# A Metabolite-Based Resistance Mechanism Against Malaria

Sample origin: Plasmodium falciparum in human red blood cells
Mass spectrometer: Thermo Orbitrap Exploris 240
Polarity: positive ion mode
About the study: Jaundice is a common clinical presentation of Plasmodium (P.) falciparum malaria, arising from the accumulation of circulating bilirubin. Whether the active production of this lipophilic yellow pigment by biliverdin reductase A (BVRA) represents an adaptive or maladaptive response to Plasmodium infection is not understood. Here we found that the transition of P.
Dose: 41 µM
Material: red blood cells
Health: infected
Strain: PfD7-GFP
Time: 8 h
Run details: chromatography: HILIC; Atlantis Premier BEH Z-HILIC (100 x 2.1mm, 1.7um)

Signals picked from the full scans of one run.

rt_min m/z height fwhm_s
15.88 887.584 2.2e5 7
15.88 885.741 2.1e5 8
15.90 800.049 4.6e5 27
15.90 857.368 4.0e5 15
15.90 846.662 3.9e5 15
15.90 794.261 3.8e5 10
15.90 837.997 3.7e5 12
15.90 886.408 3.5e5 8
15.90 799.891 3.0e5 20
15.90 93.464 2.4e5 74
15.90 93.501 2.2e5 53
15.90 888.762 2.0e5 8
15.90 792.207 1.9e5 8
15.91 794.733 5.5e5 10
15.91 893.056 5.1e5 15
15.91 721.096 4.8e5 11
15.91 888.232 4.6e5 7
15.91 798.210 4.6e5 9
15.91 846.829 4.6e5 12
15.91 840.165 4.5e5 11
15.91 839.053 4.4e5 16
15.91 794.103 4.0e5 12
15.91 850.111 3.9e5 4
15.91 893.528 3.9e5 13
15.91 795.579 3.6e5 7
15.91 896.525 3.4e5 22
15.91 885.521 3.1e5 39
15.91 759.149 2.9e5 44
15.91 798.790 2.9e5 6
15.91 843.055 2.7e5 23
15.91 793.892 2.7e5 29
15.91 838.332 2.5e5 16
15.91 793.049 2.4e5 7
15.91 843.164 2.3e5 19
15.91 886.585 1.4e5 6
15.93 759.200 5.0e5 7
15.93 857.468 4.2e5 20
15.93 887.349 4.1e5 20
15.93 839.609 3.6e5 26
15.93 887.232 3.5e5 55
15.93 756.950 3.0e5 19
15.93 857.668 2.8e5 19
15.93 795.419 2.7e5 20
15.93 850.559 2.7e5 52
15.93 793.838 2.2e5 13
15.93 805.422 2.0e5 7
15.94 846.885 6.1e5 7
15.94 844.440 5.1e5 18
15.94 838.219 4.9e5 31
15.94 846.997 3.1e5 28
15.94 888.880 2.7e5 20
15.94 795.261 2.5e5 22
15.94 838.500 2.3e5 14
15.94 688.592 2.0e5 5
15.94 795.631 1.9e5 5
15.94 757.751 1.6e5 11
15.96 721.383 6.1e5 21
15.96 888.350 6.1e5 4
15.96 893.411 5.4e5 19
15.96 850.224 5.0e5 28
15.96 93.476 3.5e5 79
15.96 858.393 2.9e5 27
15.96 794.207 2.5e5 8
15.96 836.886 2.0e5 14
15.96 88.580 1.8e5 86
15.96 836.275 1.8e5 7
15.98 838.275 4.2e5 23
15.98 889.466 4.2e5 12
15.98 896.643 4.1e5 7
15.98 857.267 3.8e5 45
15.98 858.226 3.3e5 38
15.98 797.633 2.8e5 17
15.98 813.215 2.8e5 9
15.98 885.406 2.2e5 7
15.98 844.942 2.1e5 25
15.98 754.999 1.6e5 9
15.98 892.643 1.5e5 5
15.99 798.367 5.0e5 7
15.99 843.220 3.0e5 16
15.99 837.052 2.2e5 20
15.99 844.998 1.2e5 8
16.01 894.052 4.3e5 15
16.01 888.291 4.0e5 13
16.01 892.761 3.6e5 7
16.01 793.998 3.3e5 34
16.01 795.473 2.5e5 19
16.01 794.419 2.1e5 9
16.02 844.384 5.8e5 12
16.02 838.942 5.3e5 43
16.02 846.774 4.4e5 26
16.02 891.646 4.1e5 8
16.02 837.831 3.2e5 6
16.02 794.155 2.5e5 14
16.02 844.108 2.1e5 8
16.04 800.155 4.0e5 7
16.04 893.758 3.6e5 6
16.04 792.628 2.0e5 8
16.05 688.502 2.7e5 11
16.05 889.116 2.4e5 14
16.05 800.419 2.4e5 14
